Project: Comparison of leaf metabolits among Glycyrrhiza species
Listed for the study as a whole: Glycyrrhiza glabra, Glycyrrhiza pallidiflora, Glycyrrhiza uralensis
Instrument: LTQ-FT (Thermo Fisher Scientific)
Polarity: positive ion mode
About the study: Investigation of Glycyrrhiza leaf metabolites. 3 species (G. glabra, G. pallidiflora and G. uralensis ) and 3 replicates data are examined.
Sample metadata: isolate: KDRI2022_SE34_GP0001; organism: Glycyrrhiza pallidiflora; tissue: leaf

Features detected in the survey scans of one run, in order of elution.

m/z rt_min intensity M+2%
291.134 24.13 3.4e4 -
351.086 24.13 2.4e4 -
291.084 24.16 7.1e4 -
600.139 24.16 3.1e4 -
292.090 24.18 7.7e4 -
455.099 24.18 3.5e4 -
374.108 24.25 7.6e4 -
713.157 24.25 7.3e4 -
619.203 24.25 6.6e4 -
409.111 24.25 4.4e4 -
373.183 24.25 3.3e4 -
309.999 24.27 4.2e4 -
735.139 24.27 4.1e4 -
404.155 24.27 3.5e4 -
679.260 24.27 2.5e4 -
765.186 24.27 2.3e4 30
868.200 24.29 2.4e4 -
707.180 24.32 4.5e4 -
657.239 24.32 2.9e4 -
730.183 24.32 2.5e4 -
380.032 24.34 7.0e4 -
329.123 24.34 3.9e4 -
702.225 24.34 3.6e4 -
767.238 24.34 3.0e4 -
351.097 24.34 2.9e4 -
679.221 24.34 2.7e4 -
674.266 24.34 1.9e4 -
411.151 24.36 3.8e4 -
867.165 24.36 3.7e4 -
406.196 24.36 3.0e4 -
937.398 24.36 2.4e4 -
411.159 24.36 2.0e4 -
351.102 24.36 2.0e4 -
406.213 24.36 1.9e4 -
346.150 24.39 9.6e4 -
331.102 24.39 4.6e4 -
379.039 24.39 3.4e4 -
369.152 24.39 2.8e4 -
739.279 24.39 2.8e4 -
235.177 24.41 5.5e4 -
459.223 24.41 5.1e4 -
495.244 24.41 4.0e4 -
517.226 24.41 3.9e4 -
762.282 24.41 1.9e4 -
380.032 24.43 6.7e4 -
308.001 24.43 6.0e4 -
470.224 24.49 1.0e5 -
475.179 24.49 9.6e4 -
469.171 24.52 3.4e4 -
776.262 24.52 3.3e4 -
1135.276 24.52 2.1e4 -
420.175 24.55 5.1e4 -
418.600 24.55 4.5e4 -
420.183 24.55 3.7e4 -
822.341 24.55 3.5e4 -
425.130 24.55 3.4e4 -
599.163 24.55 2.7e4 -
420.192 24.55 2.5e4 -
779.186 24.58 6.8e4 -
378.600 24.58 6.6e4 -
779.162 24.58 5.4e4 -
378.610 24.58 4.6e4 -
827.296 24.58 3.8e4 -
378.607 24.58 3.8e4 -
776.193 24.58 2.8e4 -
378.615 24.58 2.4e4 -
1181.354 24.58 2.2e4 -
697.198 24.62 5.8e4 -
461.200 24.62 3.7e4 -
456.244 24.62 2.3e4 -
776.298 24.62 2.1e4 -
412.218 24.65 3.1e4 -
388.124 24.68 2.3e4 -
406.207 24.72 6.7e4 -
393.079 24.72 2.5e4 -
371.098 24.72 2.0e4 -
379.100 24.74 8.7e4 -
633.143 24.74 8.5e4 -
611.136 24.74 3.2e4 -
311.995 24.74 2.1e4 -
380.032 24.77 5.7e4 -
593.166 24.77 3.2e4 103
373.183 24.77 2.9e4 -
374.135 24.77 2.2e4 -
412.166 24.77 2.0e4 -
787.189 24.80 7.8e4 -
809.213 24.80 6.9e4 -
787.215 24.80 5.0e4 -
641.172 24.80 4.9e4 -
654.297 24.80 4.5e4 -
659.253 24.80 3.7e4 -
411.199 24.80 2.5e4 -
613.177 24.80 2.3e4 -
407.211 24.83 3.1e4 -
406.244 24.83 2.1e4 -
271.188 24.87 2.7e4 -
579.150 24.92 7.6e4 -
309.999 24.92 3.5e4 -
1443.340 24.92 2.1e4 -
589.153 24.99 4.2e4 -
581.150 25.03 8.6e4 -
567.171 25.03 8.0e4 -
389.180 25.03 2.8e4 -
235.181 25.06 9.1e4 -
578.227 25.06 7.5e4 -
813.210 25.06 1.9e4 -
809.169 25.06 1.9e4 -
787.215 25.08 9.1e4 -
809.212 25.08 8.4e4 15
227.128 25.08 7.6e4 -
343.136 25.08 4.1e4 -
1197.386 25.08 4.1e4 -
338.181 25.08 3.5e4 -
733.206 25.08 3.0e4 -
393.604 25.08 2.8e4 -
977.327 25.08 2.4e4 -
607.179 25.08 2.3e4 -
809.196 25.08 2.1e4 -
393.611 25.08 2.0e4 -
734.267 25.08 2.0e4 -
972.373 25.11 2.1e4 -
203.100 25.14 4.0e4 -
473.133 25.14 3.4e4 -
399.657 25.14 2.3e4 -
205.583 25.14 2.3e4 -
343.138 25.14 2.3e4 -
1004.502 25.14 2.1e4 -
602.241 25.16 1.0e5 -
408.154 25.16 6.6e4 -
205.578 25.16 4.7e4 -
596.158 25.16 4.2e4 -
778.344 25.16 2.4e4 -
821.320 25.16 2.4e4 -
397.180 25.19 4.6e4 -
777.315 25.19 4.5e4 -
297.576 25.19 4.2e4 -
397.191 25.19 3.6e4 -
1187.511 25.19 3.5e4 -
1182.556 25.19 2.8e4 -
389.170 25.19 2.6e4 -
815.258 25.19 2.6e4 -
205.581 25.19 2.3e4 -
551.234 25.19 2.3e4 -
227.130 25.19 2.2e4 -
539.643 25.19 2.0e4 -
615.302 25.19 2.0e4 -
359.756 25.19 2.0e4 -
408.154 25.21 7.8e4 -
759.344 25.21 6.3e4 -
309.998 25.21 5.2e4 -
227.124 25.21 5.1e4 -
227.126 25.21 3.6e4 -
781.254 25.21 3.3e4 -
297.586 25.21 3.2e4 -
297.581 25.21 3.1e4 -
203.101 25.21 3.0e4 -
397.188 25.21 2.4e4 -
815.285 25.21 2.0e4 -
596.160 25.23 8.2e4 -
1189.325 25.23 5.7e4 -
1211.306 25.23 5.7e4 -
997.456 25.23 4.1e4 -
577.155 25.23 3.9e4 -
776.298 25.23 3.1e4 -
1005.256 25.23 2.9e4 -
205.582 25.23 2.6e4 -
203.103 25.23 2.0e4 -
297.577 25.25 6.6e4 -
297.583 25.25 4.9e4 -
761.251 25.25 4.7e4 -
728.334 25.25 2.7e4 -
797.249 25.25 2.5e4 -
340.160 25.25 2.2e4 -
792.292 25.25 1.9e4 -
298.078 25.28 4.2e4 -
298.085 25.28 3.6e4 -
359.749 25.28 2.3e4 -
383.191 25.30 9.1e4 -
380.032 25.30 6.6e4 -
789.381 25.30 3.2e4 -
771.326 25.30 2.5e4 -
999.333 25.32 8.7e4 -
308.001 25.32 6.9e4 -
793.306 25.32 5.4e4 -
793.333 25.32 4.8e4 -
813.210 25.32 4.2e4 -
733.290 25.32 3.9e4 -
596.252 25.32 3.8e4 -
722.345 25.32 3.7e4 -
379.039 25.32 3.0e4 -
727.300 25.32 3.0e4 -
1118.724 25.32 2.4e4 -
625.276 25.32 2.4e4 -
202.585 25.32 2.4e4 -
612.209 25.32 2.0e4 -
405.162 25.35 1.0e5 -
787.342 25.35 9.5e4 -
405.169 25.35 7.8e4 -
402.165 25.35 6.2e4 -
515.234 25.35 4.2e4 -
